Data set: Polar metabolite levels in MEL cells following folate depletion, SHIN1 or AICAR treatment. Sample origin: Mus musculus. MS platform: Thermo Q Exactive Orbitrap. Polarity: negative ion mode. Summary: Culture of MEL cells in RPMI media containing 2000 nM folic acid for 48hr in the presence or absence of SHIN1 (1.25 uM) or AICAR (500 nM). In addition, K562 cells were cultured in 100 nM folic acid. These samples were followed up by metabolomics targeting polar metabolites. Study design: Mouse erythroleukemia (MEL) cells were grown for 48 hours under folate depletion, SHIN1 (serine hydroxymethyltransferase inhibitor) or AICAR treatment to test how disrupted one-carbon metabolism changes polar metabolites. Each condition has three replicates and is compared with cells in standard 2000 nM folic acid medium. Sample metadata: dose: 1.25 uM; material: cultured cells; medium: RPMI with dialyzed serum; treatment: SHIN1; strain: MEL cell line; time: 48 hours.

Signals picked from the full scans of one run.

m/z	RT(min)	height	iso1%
128.035	10.25	2.4e6	-
334.078	10.25	1.8e6	13
606.074	10.29	1.2e7	19
168.990	10.29	2.0e6	3
96.969	10.29	1.6e6	-
361.018	10.33	1.9e6	11
258.038	10.33	1.5e6	7
100.004	10.33	1.3e6	-
135.030	10.37	3.3e7	4
279.052	10.37	2.2e7	-
145.014	10.37	5.4e6	5
278.056	10.37	5.3e6	-
175.024	10.37	3.8e6	-
335.042	10.37	3.3e6	12
353.053	10.37	2.7e6	12
186.004	10.37	2.4e6	-
323.042	10.37	1.1e6	-
111.009	10.37	1.0e6	6
191.019	10.41	1.1e7	7
147.030	10.41	7.7e6	-
129.019	10.41	5.5e6	6
209.030	10.41	2.1e6	7
87.009	10.41	2.0e6	4
383.047	10.41	1.1e6	17
409.043	10.41	1.0e6	11
401.057	10.41	9.2e5	12
105.019	10.48	5.4e6	-
163.025	10.52	3.4e6	6
207.014	10.52	3.1e6	7
279.052	10.56	1.3e6	-
185.009	10.56	9.3e5	-
321.027	10.64	3.0e6	10
229.011	10.64	1.3e6	7
392.027	10.71	3.1e6	14
115.003	10.71	1.2e6	10
185.020	10.71	1.0e6	-
177.004	10.75	2.4e7	6
206.030	10.75	4.2e6	7
174.004	10.75	3.8e6	6
355.015	10.75	3.7e6	11
130.014	10.75	3.1e6	3
333.059	10.75	2.6e6	13
396.971	10.75	2.0e6	15
102.019	10.75	1.8e6	-
376.997	10.75	1.4e6	11
107.023	10.75	1.2e6	-
363.001	10.79	8.5e7	11
133.014	10.79	3.3e7	5
362.005	10.79	2.1e7	-
94.980	10.79	6.3e6	-
319.011	10.79	5.7e6	10
115.003	10.79	3.2e6	4
112.004	10.79	2.4e6	-
114.019	10.79	2.0e6	-
318.015	10.79	1.3e6	-
86.025	10.83	5.6e6	3
96.969	10.83	4.6e6	-
106.022	10.83	4.4e6	-
158.009	10.83	2.3e6	6
179.056	10.87	5.4e6	6
75.009	10.87	3.5e6	-
318.046	10.87	9.6e5	11
393.011	10.94	4.4e7	12
392.015	10.94	1.1e7	-
146.993	10.98	1.3e6	-
135.023	11.02	3.5e6	-
437.018	11.02	3.3e6	13
228.996	11.02	1.5e6	-
135.030	11.06	6.1e8	4
207.014	11.06	1.7e8	7
423.022	11.06	1.6e8	13
422.026	11.06	4.1e7	-
415.036	11.06	7.5e6	14
438.982	11.06	2.0e6	13
117.019	11.06	1.9e6	-
89.024	11.06	1.7e6	-
493.071	11.06	1.7e6	-
647.005	11.06	1.6e6	27
72.993	11.06	1.2e6	-
89.006	11.06	1.1e6	-
135.035	11.09	4.6e6	-
135.024	11.09	3.8e6	-
184.001	11.09	2.7e6	-
285.049	11.09	2.4e6	-
505.987	11.13	1.5e7	12
263.475	11.13	6.1e6	21
135.025	11.13	3.2e6	-
735.981	11.13	2.1e6	35
426.021	11.13	1.2e6	-
367.486	11.13	1.1e6	-
264.473	11.13	9.2e5	-
104.035	11.17	8.7e6	4
565.048	11.17	4.7e6	17
527.957	11.17	4.1e6	24
456.992	11.17	2.4e6	18
163.025	11.17	1.6e6	-
422.992	11.17	1.1e6	-
176.020	11.21	1.3e7	6
134.047	11.21	1.8e6	-
392.026	11.21	1.5e6	-
